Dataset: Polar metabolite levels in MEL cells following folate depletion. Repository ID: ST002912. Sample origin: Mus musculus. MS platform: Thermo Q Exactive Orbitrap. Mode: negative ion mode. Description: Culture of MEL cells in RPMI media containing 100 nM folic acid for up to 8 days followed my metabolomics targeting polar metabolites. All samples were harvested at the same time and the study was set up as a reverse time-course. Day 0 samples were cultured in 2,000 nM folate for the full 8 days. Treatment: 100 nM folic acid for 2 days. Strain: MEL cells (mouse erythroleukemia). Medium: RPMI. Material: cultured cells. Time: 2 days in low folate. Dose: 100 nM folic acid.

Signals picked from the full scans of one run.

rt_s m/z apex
351 86.025 3.5e4
353 293.998 2.5e5
353 142.999 2.4e5
353 288.987 1.2e5
353 250.146 5.1e4
353 182.989 5.1e4
354 125.047 3.4e5
354 150.018 6.5e4
354 144.067 5.0e4
354 147.067 4.1e4
356 88.997 2.2e5
356 132.057 2.0e5
356 213.002 1.8e5
356 110.036 6.3e4
356 145.052 6.1e4
356 117.929 4.3e4
356 89.043 4.0e4
357 135.971 3.8e5
357 172.026 1.9e5
357 217.084 1.6e5
357 130.127 6.7e4
359 89.047 2.2e5
359 334.079 1.1e5
359 258.080 7.9e4
359 130.128 7.2e4
359 158.127 4.8e4
359 298.157 4.6e4
360 267.074 9.7e4
360 130.094 8.2e4
360 304.105 6.8e4
360 136.992 4.7e4
361 142.999 5.8e5
361 130.083 2.3e5
361 89.053 2.1e5
361 352.090 1.9e5
361 247.064 8.0e4
361 396.350 6.8e4
361 130.040 5.3e4
363 156.999 4.8e4
364 130.038 6.5e4
364 232.925 5.2e4
364 259.964 4.0e4
366 125.900 1.6e5
366 101.061 1.3e5
366 279.234 6.3e4
366 325.042 5.7e4
367 88.996 2.1e5
367 270.977 1.2e5
367 89.007 5.2e4
369 221.013 5.3e5
369 288.054 3.8e5
369 287.058 1.5e5
369 151.002 1.3e5
370 217.036 1.6e5
370 114.025 1.5e5
370 134.047 9.5e4
370 239.130 5.6e4
370 172.971 4.9e4
371 392.049 9.3e4
371 113.036 7.2e4
371 185.083 4.1e4
373 199.013 2.4e5
373 133.032 1.3e5
373 187.026 5.1e4
374 188.050 9.8e4
374 327.058 9.6e4
374 228.010 9.0e4
374 156.006 6.2e4
374 159.030 6.0e4
376 281.016 3.7e5
376 125.901 1.6e5
376 373.023 1.6e5
376 152.981 1.5e5
376 218.031 1.3e5
376 290.946 1.1e5
376 154.015 1.0e5
376 144.007 9.4e4
376 429.153 7.7e4
376 399.043 7.4e4
377 101.025 5.3e5
377 194.992 5.3e5
377 115.004 2.7e5
377 355.053 2.5e5
377 275.059 1.3e5
377 379.017 1.3e5
377 103.004 1.2e5
377 308.987 9.0e4
377 178.044 8.3e4
377 130.999 6.7e4
377 385.005 4.2e4
379 88.988 3.5e5
379 127.004 1.3e5
379 232.047 1.1e5
379 366.020 8.2e4
379 384.099 7.1e4
379 503.197 6.8e4
379 149.034 6.5e4
379 352.214 6.4e4
380 281.052 5.9e5
380 390.038 4.1e5
